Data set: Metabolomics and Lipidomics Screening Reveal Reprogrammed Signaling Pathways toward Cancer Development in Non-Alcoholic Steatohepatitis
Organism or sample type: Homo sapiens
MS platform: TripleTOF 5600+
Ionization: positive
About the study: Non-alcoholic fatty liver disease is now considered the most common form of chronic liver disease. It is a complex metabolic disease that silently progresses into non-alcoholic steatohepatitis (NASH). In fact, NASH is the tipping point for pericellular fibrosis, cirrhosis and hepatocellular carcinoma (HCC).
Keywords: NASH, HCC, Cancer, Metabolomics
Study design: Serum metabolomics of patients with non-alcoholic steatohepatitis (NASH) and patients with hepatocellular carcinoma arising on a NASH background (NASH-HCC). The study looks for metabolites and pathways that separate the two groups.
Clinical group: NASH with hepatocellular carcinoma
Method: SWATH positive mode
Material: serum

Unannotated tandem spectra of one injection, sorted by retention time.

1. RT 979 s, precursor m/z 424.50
# peak_mz	abundance
185.116	160
195.128	93
273.065	85
339.274	89
357.280	999
358.281	369
373.153	88
375.289	139
393.303	70
401.210	83
403.245	87
405.248	101
407.290	100
408.291	165
409.145	182
409.288	194
414.319	78
415.127	189
415.285	74
416.303	74
420.327	76
421.219	80

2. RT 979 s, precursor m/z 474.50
# peak_mz	abundance
86.096	47
104.107	190
125.000	44
184.073	999
185.076	105
257.224	39
299.141	29
311.261	66
341.017	106
342.021	32
429.085	58
445.116	106
446.122	40
447.116	33
453.220	49
459.273	29
461.296	27
463.243	33
464.302	81
465.121	41
465.317	31
468.296	39

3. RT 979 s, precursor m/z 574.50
# peak_mz	abundance
337.268	348
367.336	169
441.097	253
464.289	146
465.278	167
521.241	178
527.179	191
546.188	193
551.209	199
553.302	167
555.277	176
557.282	272
559.201	999
559.310	197
560.195	648
561.199	173
561.308	197
561.370	254
562.342	213
566.307	149
567.372	185
569.294	194

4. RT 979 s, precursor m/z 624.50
# peak_mz	abundance
221.084	206
337.277	187
355.068	767
356.067	281
361.272	780
532.273	195
601.096	188
603.290	802
604.295	181
605.296	177
610.183	999
611.179	687
612.180	329
615.429	179
616.171	581
616.429	208
617.173	257
617.358	310
617.434	226
619.348	288
620.386	180
621.297	242

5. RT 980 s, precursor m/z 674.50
# peak_mz	abundance
341.015	205
355.072	187
357.134	218
429.084	388
532.282	224
652.389	211
655.318	225
657.233	166
657.324	289
659.252	999
660.251	297
660.444	232
661.249	475
661.382	398
662.388	261
664.400	196
665.306	263
666.376	314
668.327	166
671.301	911
672.302	311
674.505	198

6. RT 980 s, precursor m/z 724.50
# peak_mz	abundance
184.073	314
343.073	590
357.275	278
513.121	261
701.239	370
703.565	333
704.494	279
705.418	875
706.413	603
707.421	289
709.413	999
710.396	689
711.262	222
711.401	326
713.351	420
716.366	262
717.225	797
718.536	215
719.222	225
719.360	281
721.300	243
722.428	263

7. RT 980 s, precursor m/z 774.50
# peak_mz	abundance
357.279	999
358.283	269
375.290	232
376.298	51
532.281	48
533.296	50
739.450	52
749.562	72
750.579	53
753.437	68
754.409	50
756.553	48
757.342	46
758.231	115
759.233	80
760.225	55
760.446	49
763.471	80
766.951	61
767.576	71
772.360	42
772.537	102

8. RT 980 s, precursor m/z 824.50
# peak_mz	abundance
357.281	248
415.280	177
431.258	999
432.261	225
433.262	117
527.181	95
532.283	194
749.584	98
785.598	236
801.391	97
803.346	116
804.582	128
806.451	105
808.410	98
812.548	94
814.334	121
815.440	153
816.540	102
816.579	118
817.414	138
818.526	141
820.529	102

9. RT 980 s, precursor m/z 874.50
# peak_mz	abundance
431.255	210
468.285	152
469.211	158
489.216	375
491.207	177
507.179	191
520.295	198
532.283	348
579.541	153
850.973	164
851.532	205
857.392	999
858.385	448
858.535	240
859.389	187
859.479	290
860.611	208
861.568	159
863.324	158
863.448	284
868.554	151
869.554	277

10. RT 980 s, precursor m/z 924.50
# peak_mz	abundance
511.212	182
513.201	164
516.302	516
527.178	171
532.278	999
533.279	222
534.273	157
694.378	174
903.498	150
904.537	175
904.625	144
906.097	204
906.244	145
907.224	169
907.415	193
911.433	157
916.598	164
917.358	176
918.501	169
920.321	164
921.516	189
922.006	146

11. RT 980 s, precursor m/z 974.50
# peak_mz	abundance
416.213	489
532.276	999
533.279	617
601.101	705
603.111	471
676.413	461
951.455	570
952.524	463
956.510	402
957.319	510
959.864	383
961.398	465
962.570	384
965.367	511
965.576	678
967.523	449
968.440	554
970.951	514
971.468	513
971.577	552
972.361	382
972.728	553

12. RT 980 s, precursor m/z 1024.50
# peak_mz	abundance
416.221	608
516.294	398
532.275	999
702.323	538
1000.780	681
1002.334	405
1004.226	470
1004.608	638
1007.478	664
1007.587	554
1009.526	687
1010.438	579
1010.875	427
1012.525	471
1014.650	432
1015.064	428
1015.357	970
1016.000	428
1016.700	408
1017.375	709
1019.299	431
1021.120	600

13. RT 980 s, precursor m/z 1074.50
# peak_mz	abundance
416.210	385
532.275	599
703.353	329
740.302	496
1049.437	424
1050.645	466
1051.609	633
1052.875	444
1053.192	528
1053.586	756
1054.641	422
1055.806	383
1055.968	401
1058.331	426
1060.458	507
1062.949	999
1063.379	381
1065.036	342
1067.610	556
1069.403	514
1070.657	449
1071.604	404

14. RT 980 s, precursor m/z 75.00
# peak_mz	abundance
51.023	23
53.000	117
53.039	31
54.004	23
55.050	63
56.047	52
57.058	62
58.071	25
59.048	999
60.049	85
60.081	41
61.026	67
61.037	50
69.042	129
70.044	54
70.064	31
72.042	23
72.080	59

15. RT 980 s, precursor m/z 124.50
# peak_mz	abundance
55.053	82
56.051	71
58.066	644
59.049	207
59.073	192
65.039	169
68.982	44
72.080	61
73.063	150
77.040	122
78.044	61
79.053	57
81.071	82
91.055	58
107.076	51
109.012	55
114.094	74
115.054	87
118.087	999
120.084	83
121.029	88
121.089	109

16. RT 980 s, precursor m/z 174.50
# peak_mz	abundance
67.053	176
77.039	236
93.065	196
95.049	181
102.091	210
105.071	190
107.052	185
114.963	211
120.081	281
121.031	302
123.115	230
130.063	170
133.063	262
135.043	927
135.100	243
143.082	184
144.086	272
149.022	740
157.096	351
158.154	999
160.106	196
163.040	411

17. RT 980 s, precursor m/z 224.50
# peak_mz	abundance
111.119	276
123.082	233
129.072	264
141.003	240
149.024	999
159.065	456
165.056	445
175.149	285
178.122	222
195.131	330
203.073	256
205.160	899
206.159	330
207.165	297
209.099	233
209.149	228
211.171	222
214.253	288
217.112	342
219.173	383
220.183	598
222.112	321

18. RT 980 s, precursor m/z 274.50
# peak_mz	abundance
57.068	31
81.068	32
119.084	23
121.027	46
133.100	26
149.022	999
150.025	111
161.097	24
201.045	49
205.085	73
251.201	26
255.174	32
256.298	120
257.302	28
265.182	46
266.146	26
270.273	20

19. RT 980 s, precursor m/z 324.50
# peak_mz	abundance
111.007	110
112.893	111
129.017	542
139.003	93
143.033	317
167.031	118
185.079	999
186.082	103
197.929	127
217.106	418
259.151	193
277.211	119
277.892	148
279.227	90
283.173	88
285.200	102
302.292	161
307.246	106
312.322	291
318.287	116
319.173	392
320.295	111

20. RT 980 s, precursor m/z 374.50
# peak_mz	abundance
121.100	70
133.099	87
135.117	153
147.115	107
149.023	83
149.131	83
161.133	109
175.145	92
215.178	71
247.166	69
257.070	160
275.199	86
351.194	72
353.204	74
357.130	218
357.277	999
358.136	82
358.279	327
359.149	87
359.289	81
371.272	164
372.304	115

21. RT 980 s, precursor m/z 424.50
# peak_mz	abundance
133.096	46
135.117	51
185.121	45
215.178	48
271.158	56
273.067	77
339.270	69
357.281	999
358.285	305
359.291	67
373.159	74
375.293	88
393.299	54
401.216	47
408.295	87
409.149	117
409.282	62
410.145	57
410.323	62
415.131	84
415.286	79
419.216	54

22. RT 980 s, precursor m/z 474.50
# peak_mz	abundance
86.095	35
104.106	229
124.999	50
184.073	999
185.077	92
257.229	47
258.113	29
311.256	72
341.020	75
429.089	49
445.122	83
446.122	40
453.172	27
453.238	80
461.252	39
464.296	88
465.124	36
465.316	54
466.311	32
468.304	29
469.217	45
469.305	36

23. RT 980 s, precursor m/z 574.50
# peak_mz	abundance
337.275	292
397.121	106
441.103	190
521.240	169
527.167	126
543.149	111
551.320	120
552.332	113
553.194	133
553.305	127
555.297	147
556.281	235
557.313	110
559.201	999
560.204	373
561.310	240
561.381	182
562.332	117
563.332	205
565.331	139
566.387	131
570.426	131

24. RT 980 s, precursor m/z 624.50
# peak_mz	abundance
221.084	175
287.239	211
355.072	636
356.072	237
361.273	496
601.112	254
603.102	216
603.297	697
604.301	242
605.320	183
610.191	999
611.189	617
612.183	365
614.187	237
615.425	189
616.169	654
617.180	260
617.361	430
618.355	297
619.483	224
620.390	198
621.315	255

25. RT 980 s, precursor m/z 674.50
# peak_mz	abundance
329.151	176
429.088	136
643.437	146
650.387	120
651.353	227
652.394	127
654.133	132
655.380	151
656.352	123
657.255	128
657.315	124
659.259	999
660.263	312
661.258	253
661.398	398
662.255	169
664.150	149
666.409	136
667.302	182
671.301	649
672.305	227
674.501	228

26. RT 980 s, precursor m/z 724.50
# peak_mz	abundance
184.074	404
327.100	206
329.176	191
343.078	532
701.234	356
701.348	195
701.566	279
702.342	322
703.577	329
705.426	584
706.420	281
708.447	265
709.145	195
709.414	999
710.409	735
711.423	536
713.343	197
715.533	338
717.212	727
717.464	190
719.394	241
722.374	255

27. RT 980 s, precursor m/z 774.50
# peak_mz	abundance
357.278	999
358.279	298
359.289	39
375.285	227
376.289	74
393.303	37
603.106	45
748.966	43
749.558	88
750.456	41
753.473	53
754.419	47
757.386	44
758.234	36
759.214	52
761.396	37
765.353	49
766.944	36
767.575	84
769.317	45
772.332	41
772.543	78

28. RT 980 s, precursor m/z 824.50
# peak_mz	abundance
357.280	365
358.284	82
375.292	69
410.325	78
415.283	212
431.257	999
432.259	286
433.260	107
532.282	54
785.593	383
786.594	243
802.629	98
807.573	128
808.581	58
809.586	76
809.895	70
816.364	53
816.484	50
816.561	54
816.724	60
817.418	58
820.439	85

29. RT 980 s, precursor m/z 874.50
# peak_mz	abundance
431.269	336
475.229	246
489.220	490
505.188	308
506.195	220
532.292	389
533.284	227
851.575	194
853.813	224
854.541	266
856.442	215
857.408	999
858.391	452
859.375	505
859.461	452
860.462	236
860.606	205
863.464	287
865.530	513
869.470	218
870.505	259
872.530	320

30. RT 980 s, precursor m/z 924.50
# peak_mz	abundance
511.210	253
516.305	999
517.314	281
527.180	342
532.284	962
533.287	394
861.499	278
901.514	229
902.566	229
903.501	343
905.628	259
907.060	210
907.417	257
908.419	238
908.554	266
909.461	363
910.777	210
914.232	259
915.499	381
916.531	346
919.497	289
921.494	249

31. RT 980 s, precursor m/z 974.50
# peak_mz	abundance
431.271	250
532.278	999
543.146	324
579.120	360
697.193	368
871.186	234
945.415	244
950.493	541
951.482	616
951.553	262
952.380	306
952.464	308
956.571	276
957.434	371
958.185	401
958.491	263
959.578	432
964.490	400
969.861	327
971.453	326
971.586	500
972.584	248

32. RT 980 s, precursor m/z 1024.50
# peak_mz	abundance
416.217	999
532.282	859
533.288	546
616.179	943
697.196	602
972.779	522
1005.350	694
1006.551	638
1008.811	532
1009.514	509
1009.609	639
1010.573	509
1013.402	698
1013.601	885
1014.418	722
1015.359	862
1015.407	644
1016.323	564
1017.510	564
1017.727	780
1019.442	482
1022.672	642

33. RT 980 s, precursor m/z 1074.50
# peak_mz	abundance
532.278	999
1016.378	391
1039.451	395
1053.350	441
1053.755	620
1054.812	438
1055.319	359
1055.601	580
1056.621	399
1057.501	380
1057.982	479
1058.736	964
1059.995	519
1060.291	423
1061.430	400
1062.802	400
1064.493	364
1067.537	481
1068.757	424
1069.342	424
1069.626	485
1071.493	507

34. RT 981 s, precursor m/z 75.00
# peak_mz	abundance
53.001	107
53.039	98
55.054	48
56.046	29
58.038	30
59.049	999
60.080	71
61.028	186
65.043	41
69.046	208
70.066	64
72.040	43
73.067	33

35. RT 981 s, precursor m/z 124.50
# peak_mz	abundance
55.053	57
58.065	579
59.049	261
59.073	173
65.039	156
70.064	51
72.082	103
73.065	79
77.039	98
79.053	68
81.071	86
91.055	98
100.075	51
106.067	49
107.076	89
108.081	53
109.011	67
114.094	69
118.086	999
119.093	75
121.031	126
122.097	70

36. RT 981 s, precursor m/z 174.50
# peak_mz	abundance
77.039	400
91.057	266
93.071	233
95.049	275
105.072	297
117.067	208
120.082	282
121.028	212
130.066	310
132.085	212
133.068	333
135.048	505
135.105	346
137.097	261
143.089	288
149.025	521
155.070	240
158.156	999
163.040	247
167.074	580
170.097	230
171.147	262

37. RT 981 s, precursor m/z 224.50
# peak_mz	abundance
73.064	164
93.068	176
95.085	173
133.099	194
141.001	194
149.023	780
159.065	338
163.040	194
165.053	342
175.148	212
177.056	161
193.148	157
201.099	180
204.147	185
205.158	999
206.162	184
207.164	187
214.090	194
217.109	211
219.177	400
220.181	255
222.112	177

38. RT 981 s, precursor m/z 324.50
# peak_mz	abundance
129.018	725
143.033	367
185.082	999
186.086	127
197.928	102
217.109	463
245.107	101
253.207	102
259.158	251
277.220	118
277.897	129
279.232	115
302.283	165
307.251	161
312.331	267
314.343	117
317.120	106
318.294	101
319.174	442
320.175	118
321.147	121
321.261	158

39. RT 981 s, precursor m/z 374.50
# peak_mz	abundance
95.086	55
133.100	71
135.117	118
147.117	84
149.023	87
149.132	70
161.132	108
175.148	77
195.139	60
201.163	75
215.179	119
221.156	54
247.169	64
275.203	85
339.267	88
353.209	94
357.132	146
357.279	999
358.283	426
359.287	75
371.276	108
372.309	138

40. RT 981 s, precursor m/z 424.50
# peak_mz	abundance
133.097	47
135.119	39
147.117	39
185.119	36
195.127	51
275.196	46
339.265	56
357.279	999
358.284	288
359.289	52
375.289	73
393.302	39
403.226	59
408.296	62
409.145	105
409.258	43
410.326	59
411.131	38
414.311	36
415.119	55
415.280	52
419.331	40

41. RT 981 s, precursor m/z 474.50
# peak_mz	abundance
86.094	37
104.106	205
124.999	29
147.064	41
184.073	999
185.076	101
257.228	56
311.258	65
341.019	110
342.019	36
429.089	49
445.120	88
446.114	36
453.241	79
457.266	29
463.242	66
464.299	99
465.125	49
465.291	37
465.343	30
468.312	30
469.221	45

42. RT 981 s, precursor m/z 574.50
# peak_mz	abundance
337.278	186
367.343	115
441.107	183
464.283	155
521.232	168
528.176	127
529.171	113
553.343	152
555.290	123
556.283	166
557.278	141
559.203	999
560.210	273
561.196	446
561.314	196
563.358	222
566.382	116
567.270	128
568.400	117
570.418	205
571.303	212
572.296	110

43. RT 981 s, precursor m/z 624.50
# peak_mz	abundance
221.082	267
287.239	193
355.074	633
356.071	266
357.068	186
361.277	676
601.114	215
603.090	196
603.303	590
604.306	229
607.358	212
608.402	208
610.187	999
611.190	556
612.185	664
613.190	345
613.326	230
616.169	613
617.176	251
617.365	304
618.364	289
621.315	318

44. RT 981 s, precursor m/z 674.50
# peak_mz	abundance
329.147	220
357.130	303
357.284	244
429.092	342
431.252	214
543.233	210
616.167	288
651.310	211
657.345	396
659.254	999
659.357	424
660.273	364
660.453	304
661.230	478
661.395	624
662.402	239
663.385	285
664.393	365
667.333	279
668.518	220
671.303	755
672.302	300

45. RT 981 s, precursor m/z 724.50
# peak_mz	abundance
184.073	442
327.096	230
343.074	521
357.136	234
603.091	248
701.224	484
701.354	238
704.452	268
704.556	279
705.400	228
705.437	297
706.431	517
707.413	656
709.421	999
710.396	936
711.398	330
712.412	289
714.429	251
717.212	430
717.355	310
718.228	402
719.234	221

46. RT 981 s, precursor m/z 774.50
# peak_mz	abundance
357.280	999
358.284	310
359.288	60
375.080	46
375.288	234
376.293	66
393.299	87
749.572	70
750.451	41
751.564	42
754.433	68
754.983	43
756.476	57
758.234	76
759.242	50
760.224	74
761.231	66
767.571	59
768.485	50
769.436	63
770.963	46
772.542	94

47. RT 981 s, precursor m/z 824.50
# peak_mz	abundance
357.279	244
375.288	72
410.327	58
415.284	284
416.285	77
431.258	999
432.261	317
433.259	142
453.243	58
532.280	87
552.495	57
785.593	383
786.601	160
801.420	84
802.407	54
803.389	54
807.577	172
808.583	80
816.492	59
816.586	120
818.523	72
820.436	87

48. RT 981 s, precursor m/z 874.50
# peak_mz	abundance
431.261	280
469.215	509
470.224	278
473.248	395
489.221	777
490.223	215
505.190	616
507.185	367
532.284	513
533.280	259
591.509	228
846.524	227
852.578	235
857.391	999
858.404	597
858.479	211
859.404	238
860.576	514
861.495	303
863.436	265
869.499	211
871.493	258

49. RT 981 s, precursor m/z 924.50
# peak_mz	abundance
516.305	736
517.311	174
527.169	161
532.276	999
533.285	339
534.278	166
861.473	153
901.519	287
902.807	190
903.456	203
905.477	289
906.482	235
907.449	191
907.831	144
908.459	262
908.859	197
910.597	192
917.345	145
919.751	158
919.853	152
920.313	251
921.459	205

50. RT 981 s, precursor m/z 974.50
# peak_mz	abundance
416.212	522
482.285	561
532.287	862
587.126	501
603.094	866
914.819	472
920.444	624
935.404	481
951.458	999
952.507	604
952.646	818
953.559	543
954.111	482
954.452	517
955.447	848
960.533	820
967.927	486
968.663	488
969.341	552
970.411	547
971.532	490
971.598	552

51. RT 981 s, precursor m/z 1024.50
# peak_mz	abundance
516.297	494
532.282	820
533.281	503
603.086	392
616.186	397
1003.741	551
1005.476	460
1007.755	740
1008.457	484
1009.500	460
1009.606	601
1011.485	460
1012.749	872
1014.641	738
1015.136	460
1015.367	717
1016.341	462
1017.356	946
1018.479	718
1019.631	875
1021.757	369
1022.506	999

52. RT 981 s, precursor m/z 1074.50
# peak_mz	abundance
416.215	348
532.288	694
685.326	340
702.355	484
1051.202	337
1052.250	337
1053.304	551
1053.632	421
1054.417	403
1056.247	422
1056.862	591
1057.617	635
1058.442	342
1060.653	338
1061.483	657
1063.383	404
1064.174	512
1064.405	448
1066.322	320
1068.661	999
1070.480	707
1071.695	340

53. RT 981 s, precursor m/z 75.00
# peak_mz	abundance
51.023	38
53.002	116
53.039	73
55.019	45
58.030	31
59.050	999
60.042	51
60.080	94
61.033	135
65.038	42
68.053	33
69.043	177
70.066	139
72.043	34
72.082	56

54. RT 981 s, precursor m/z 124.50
# peak_mz	abundance
58.029	76
58.066	680
59.049	263
59.073	184
60.044	51
65.039	213
72.081	157
73.064	200
77.040	106
79.053	86
91.054	149
93.060	60
107.082	80
108.082	121
109.009	57
109.070	97
114.090	66
118.086	999
119.089	120
120.083	107
121.032	179
122.099	60

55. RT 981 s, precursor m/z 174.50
# peak_mz	abundance
69.072	168
73.065	293
77.039	178
93.072	171
95.085	178
102.092	164
105.071	192
107.076	220
117.060	219
121.029	239
133.064	343
135.045	559
135.104	206
143.075	176
147.071	165
149.023	729
156.088	170
158.099	256
158.153	999
163.040	233
167.068	202
170.098	224

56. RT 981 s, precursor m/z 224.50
# peak_mz	abundance
57.069	154
77.037	204
81.067	152
93.069	197
95.084	174
140.996	166
149.021	826
159.064	261
165.054	291
177.054	209
177.123	182
189.065	183
197.094	183
203.147	207
205.156	999
207.167	159
209.150	189
214.087	153
217.106	141
219.174	186
220.180	372
222.111	277

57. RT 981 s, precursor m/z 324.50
# peak_mz	abundance
129.018	570
139.002	118
143.034	312
185.081	999
186.085	110
197.928	134
217.106	434
241.113	111
259.157	270
262.251	98
279.225	138
283.182	112
285.208	118
293.212	120
304.301	100
307.192	104
312.330	237
313.326	102
317.114	122
318.297	113
319.173	378
320.184	117

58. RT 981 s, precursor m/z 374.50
# peak_mz	abundance
121.101	68
133.101	81
135.117	110
147.116	79
149.023	71
149.133	74
161.131	95
163.148	63
175.147	82
201.163	67
215.178	108
247.171	71
257.071	82
275.198	91
339.264	127
353.207	91
357.130	126
357.279	999
358.281	387
359.279	80
371.274	82
372.311	79

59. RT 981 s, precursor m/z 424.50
# peak_mz	abundance
175.148	58
195.128	81
207.033	53
215.183	54
357.280	999
358.284	314
375.287	90
403.224	65
405.238	64
407.272	56
408.286	160
409.141	202
409.270	84
410.139	89
410.310	89
415.125	55
415.280	154
416.303	51
417.193	64
417.296	52
419.227	73
422.257	60

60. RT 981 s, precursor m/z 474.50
# peak_mz	abundance
86.094	32
104.106	243
124.998	43
147.065	48
184.072	999
185.076	78
257.230	46
311.255	61
341.017	112
429.089	78
430.091	41
445.117	101
446.123	57
453.172	34
453.240	53
461.263	50
463.245	33
464.282	58
465.120	38
466.308	31
469.208	65
471.231	50

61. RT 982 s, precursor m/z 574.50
# peak_mz	abundance
283.174	140
337.273	197
441.104	260
464.286	148
521.249	211
551.293	139
553.296	110
556.287	113
557.271	113
557.352	108
559.199	999
560.204	479
560.301	130
561.206	238
561.300	141
561.361	157
563.320	195
565.259	109
566.378	117
567.287	114
568.147	120
569.294	123

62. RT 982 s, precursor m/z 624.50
# peak_mz	abundance
221.086	323
287.236	247
355.071	947
356.071	311
361.274	931
601.102	326
601.314	258
603.100	281
603.295	840
604.298	454
605.314	372
610.184	983
611.173	774
612.185	719
615.439	257
616.177	999
617.171	610
617.367	612
617.446	314
619.373	304
621.306	378
622.299	229

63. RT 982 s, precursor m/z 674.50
# peak_mz	abundance
329.151	237
355.064	226
429.086	237
527.182	242
616.182	297
617.173	331
651.281	215
654.130	264
657.336	438
659.251	999
660.260	607
661.248	846
661.389	581
662.372	286
663.394	406
665.371	280
666.360	251
668.460	204
669.383	210
671.300	719
672.297	310
674.498	565
